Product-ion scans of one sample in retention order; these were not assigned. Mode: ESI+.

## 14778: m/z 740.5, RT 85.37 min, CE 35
**+++ 50-100%** 599.5

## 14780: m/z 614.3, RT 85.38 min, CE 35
**+++ 50-100%** 596.6
**++ 10-50%** 352.2 / 568.2 / 578.4 / 253.3 / 334.4 / 466.6 / 595.4 / 559.7 / 597.4 / 470.7 / 307.4 / 391.1 / 287.3 / 435.3 / 291.6 / 533.7 / 538.6 / 385.2 / 308.9 / 295.3 / 573.1 / 498.5 / 227.2 / 572.4 / 525.7 / 187.0 / 399.7 / 478.5
**+ 0-10%** 516.2 / 562.3 / 463.3 / 363.0 / 540.2 / 555.2 / 268.4

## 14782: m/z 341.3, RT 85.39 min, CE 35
**+++ 50-100%** 325.2
**+ 0-10%** 307.3 / 255.1 / 247.2 / 123.0 / 301.3

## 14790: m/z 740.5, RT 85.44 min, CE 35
**+++ 50-100%** 599.5

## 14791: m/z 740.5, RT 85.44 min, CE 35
**+++ 50-100%** 599.5
**++ 10-50%** 600.5

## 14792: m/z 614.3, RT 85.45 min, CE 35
**+++ 50-100%** 596.5 / 595.7
**++ 10-50%** 442.9 / 387.5 / 358.4 / 280.2 / 311.1 / 578.1 / 565.4 / 337.9 / 334.1 / 572.3 / 555.6 / 357.1 / 513.6 / 395.3 / 280.9 / 352.2 / 597.5 / 272.2 / 199.1 / 554.6 / 473.5 / 494.0 / 465.5 / 251.1 / 370.3 / 355.2 / 198.2 / 385.7 / 599.4 / 317.4 / 247.2 / 284.1 / 367.3 / 381.3

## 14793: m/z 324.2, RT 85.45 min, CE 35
**+++ 50-100%** 268.1
**+ 0-10%** 212.1

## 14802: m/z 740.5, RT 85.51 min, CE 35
**+++ 50-100%** 599.5
**++ 10-50%** 600.5

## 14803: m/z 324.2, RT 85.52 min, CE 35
**+++ 50-100%** 268.2
**+ 0-10%** 212.1

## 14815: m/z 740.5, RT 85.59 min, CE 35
**+++ 50-100%** 599.5
**++ 10-50%** 600.5

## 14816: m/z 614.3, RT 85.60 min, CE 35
**+++ 50-100%** 596.9 / 441.2 / 586.3
**++ 10-50%** 572.1 / 481.1 / 595.5 / 406.1 / 516.6 / 551.0 / 305.5 / 307.3 / 415.2 / 581.7 / 568.0 / 309.2 / 394.7 / 535.0 / 269.0 / 421.5 / 297.2 / 597.6 / 381.3 / 469.1 / 493.9 / 278.0 / 272.3 / 352.5 / 452.3 / 311.1 / 555.3 / 334.2 / 537.3 / 212.2 / 566.9 / 308.0 / 335.1

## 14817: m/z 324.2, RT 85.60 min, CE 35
**+++ 50-100%** 268.1
**+ 0-10%** 212.0

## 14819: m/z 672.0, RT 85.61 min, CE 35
**+++ 50-100%** 653.6
**++ 10-50%** 567.4 / 369.2 / 449.3 / 499.2 / 654.6 / 421.5 / 267.3 / 583.7 / 237.4 / 395.2 / 613.5 / 510.2 / 324.9 / 636.5 / 423.1 / 357.1 / 405.6 / 628.5 / 250.9 / 363.4 / 592.6 / 554.7 / 627.4 / 611.6 / 575.5 / 625.5 / 451.1 / 215.1 / 635.5 / 512.3 / 279.2 / 535.1 / 247.2 / 367.1 / 584.6

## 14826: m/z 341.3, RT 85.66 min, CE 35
**+++ 50-100%** 323.3
**+ 0-10%** 247.2 / 135.0 / 231.1 / 121.0 / 149.1 / 245.2 / 305.3 / 299.2 / 187.1

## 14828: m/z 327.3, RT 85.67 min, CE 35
**+++ 50-100%** 310.2
**+ 0-10%** 309.3 / 282.3 / 292.2 / 250.4 / 214.1 / 249.6 / 228.1 / 110.9 / 130.0 / 213.1 / 227.1 / 144.0 / 128.9

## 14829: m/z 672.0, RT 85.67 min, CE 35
**+++ 50-100%** 653.1 / 567.5 / 481.3 / 542.2
**++ 10-50%** 614.8 / 541.4 / 556.1 / 555.2 / 463.2 / 662.7 / 509.2 / 654.5 / 483.2 / 251.0 / 449.4 / 454.0 / 566.7 / 417.3 / 597.2 / 383.3 / 341.2 / 285.1 / 583.3 / 621.3 / 499.2 / 377.3 / 579.7 / 633.3 / 573.5 / 346.3 / 565.4 / 221.2 / 612.3 / 290.3 / 333.4 / 501.1

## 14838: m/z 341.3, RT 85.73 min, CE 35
**+++ 50-100%** 323.2
**+ 0-10%** 247.2 / 135.1 / 305.2 / 121.0 / 231.1 / 149.0 / 245.2

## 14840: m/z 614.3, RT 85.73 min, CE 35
**+++ 50-100%** 596.5 / 540.5 / 572.6 / 555.5 / 347.1
**++ 10-50%** 268.4 / 352.4 / 266.3 / 308.6 / 350.4 / 595.6 / 179.2 / 578.7 / 334.7 / 289.3 / 375.0 / 542.1 / 567.7 / 554.3 / 586.5 / 424.4 / 393.2 / 459.5 / 402.5 / 525.5 / 546.4 / 339.4 / 597.2 / 469.3 / 571.4 / 501.3 / 579.4 / 591.4 / 509.7 / 557.4 / 510.5

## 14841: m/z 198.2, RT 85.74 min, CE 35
**+++ 50-100%** 97.0 / 82.9 / 121.0 / 107.0
**++ 10-50%** 80.9 / 94.9 / 110.9 / 68.9 / 92.9 / 99.9 / 128.0 / 180.1 / 114.1 / 125.0 / 70.9 / 66.9 / 78.9 / 71.9 / 142.0 / 163.1 / 135.0 / 85.9 / 109.0 / 156.0 / 139.0 / 181.2
**+ 0-10%** 109.9 / 96.0 / 99.2 / 123.1 / 84.9 / 138.1 / 154.0 / 113.4 / 81.9 / 123.9

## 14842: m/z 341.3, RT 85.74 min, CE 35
**+++ 50-100%** 325.2
**+ 0-10%** 307.2 / 175.0 / 297.0 / 247.2

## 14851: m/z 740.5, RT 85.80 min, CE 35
**+++ 50-100%** 599.5

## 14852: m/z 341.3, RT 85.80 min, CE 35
**+++ 50-100%** 323.2
**+ 0-10%** 247.2 / 135.0 / 120.9 / 305.3 / 245.2 / 149.1 / 231.2 / 108.9 / 299.2 / 187.1

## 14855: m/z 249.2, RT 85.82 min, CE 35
**+++ 50-100%** 173.0
**++ 10-50%** 231.0 / 114.9 / 116.9 / 175.1
**+ 0-10%** 191.0 / 100.9 / 221.0 / 203.1 / 80.9 / 193.1 / 207.1 / 134.9 / 94.9 / 188.9 / 150.9 / 109.0 / 208.0 / 163.2

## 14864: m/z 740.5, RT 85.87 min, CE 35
**+++ 50-100%** 599.5

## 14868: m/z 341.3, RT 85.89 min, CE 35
**+++ 50-100%** 325.2
**+ 0-10%** 307.3 / 301.3 / 108.9 / 247.3

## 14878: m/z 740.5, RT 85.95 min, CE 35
**+++ 50-100%** 599.5

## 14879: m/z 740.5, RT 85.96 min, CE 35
**+++ 50-100%** 599.6
**++ 10-50%** 600.5

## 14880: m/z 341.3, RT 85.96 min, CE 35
**+++ 50-100%** 325.2
**+ 0-10%** 307.2 / 247.2 / 301.1 / 249.3 / 109.0

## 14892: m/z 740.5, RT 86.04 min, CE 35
**+++ 50-100%** 599.5
**++ 10-50%** 600.5

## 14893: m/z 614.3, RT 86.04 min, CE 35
**+++ 50-100%** 596.4
**++ 10-50%** 553.5 / 556.6 / 595.7 / 567.6 / 554.4 / 568.5 / 555.3 / 314.0 / 473.3 / 266.6 / 365.4 / 405.3 / 579.1 / 526.5 / 573.1 / 535.9 / 597.4 / 357.1 / 278.2 / 181.0 / 569.3 / 291.6 / 495.7 / 307.3 / 311.4 / 491.7 / 494.2 / 577.7 / 550.3 / 486.0 / 294.2 / 440.0 / 317.1 / 590.1 / 547.5

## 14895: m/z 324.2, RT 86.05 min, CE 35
**+++ 50-100%** 268.1
**+ 0-10%** 212.0

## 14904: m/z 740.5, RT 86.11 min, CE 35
**+++ 50-100%** 599.5
**++ 10-50%** 600.5

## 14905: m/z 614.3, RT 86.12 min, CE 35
**+++ 50-100%** 597.2 / 596.2 / 555.1 / 595.4 / 568.1
**++ 10-50%** 573.0 / 352.2 / 442.4 / 557.1 / 572.0 / 381.3 / 438.7 / 538.5 / 594.3 / 468.4 / 307.0 / 577.9 / 481.4 / 447.3 / 327.3 / 565.4 / 336.5 / 470.0 / 269.3 / 456.5 / 334.4 / 422.2 / 516.9 / 348.9 / 559.7 / 509.1 / 399.3 / 180.3 / 521.7 / 532.5 / 322.9

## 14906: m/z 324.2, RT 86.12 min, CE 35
**+++ 50-100%** 268.1
**+ 0-10%** 212.1

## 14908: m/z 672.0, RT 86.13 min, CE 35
**+++ 50-100%** 567.2 / 653.4
**++ 10-50%** 654.4 / 583.2 / 394.4 / 655.3 / 411.2 / 625.6 / 445.4 / 636.3 / 497.3 / 409.3 / 423.4 / 364.4 / 637.5 / 421.1 / 639.8 / 483.3 / 491.1 / 539.3 / 361.1 / 374.9 / 422.3 / 558.5 / 592.2 / 419.1 / 471.2 / 380.9 / 426.3 / 271.3 / 634.4 / 525.0 / 600.5 / 318.9 / 635.6 / 241.5

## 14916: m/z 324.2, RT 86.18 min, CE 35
**+++ 50-100%** 268.1
**+ 0-10%** 212.1

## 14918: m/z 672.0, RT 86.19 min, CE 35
**+++ 50-100%** 653.5
**++ 10-50%** 499.3 / 635.2 / 382.4 / 655.0 / 381.3 / 473.2 / 567.4 / 371.3 / 611.5 / 465.4 / 297.1 / 490.6 / 391.1 / 523.5 / 363.4 / 461.3 / 355.0 / 417.3 / 463.3 / 495.2 / 335.2 / 483.1 / 654.2 / 377.0 / 583.4 / 421.3 / 535.6 / 639.4 / 263.3 / 395.6 / 491.2 / 389.4 / 492.3 / 366.2 / 581.1

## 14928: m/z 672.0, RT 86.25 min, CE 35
**+++ 50-100%** 653.5
**++ 10-50%** 567.1 / 569.3 / 654.4 / 597.5 / 613.7 / 294.2 / 556.7 / 497.8 / 609.4 / 625.6 / 359.1 / 249.0 / 554.5
**+ 0-10%** 523.2 / 283.3 / 591.3 / 481.7 / 234.9 / 593.6 / 663.6 / 636.6 / 367.2 / 639.7 / 525.3 / 364.5 / 611.4 / 425.4 / 641.4 / 351.1 / 635.4 / 636.0 / 337.1 / 279.8 / 352.2 / 541.2

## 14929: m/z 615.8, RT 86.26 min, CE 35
**+++ 50-100%** 597.6 / 596.9 / 527.7
**++ 10-50%** 557.3 / 224.0 / 598.3 / 574.2 / 425.5 / 569.4 / 382.9 / 457.3 / 583.3 / 442.2 / 355.0 / 372.3 / 543.4 / 380.3 / 511.4 / 573.4 / 323.5 / 371.4 / 313.2 / 221.0 / 349.2 / 222.0 / 525.2 / 551.7 / 367.4 / 333.4 / 505.6 / 571.9 / 540.4 / 453.9 / 245.1 / 446.5 / 539.3

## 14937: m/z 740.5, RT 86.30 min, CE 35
**+++ 50-100%** 599.5

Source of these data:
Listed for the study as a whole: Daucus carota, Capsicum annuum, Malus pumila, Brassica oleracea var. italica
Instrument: LTQ-FT (Thermo Fisher Scientific)
Sample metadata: isolate: KDRI2022_SE62_KP001; organism: Malus pumila; tissue: fruit
Study: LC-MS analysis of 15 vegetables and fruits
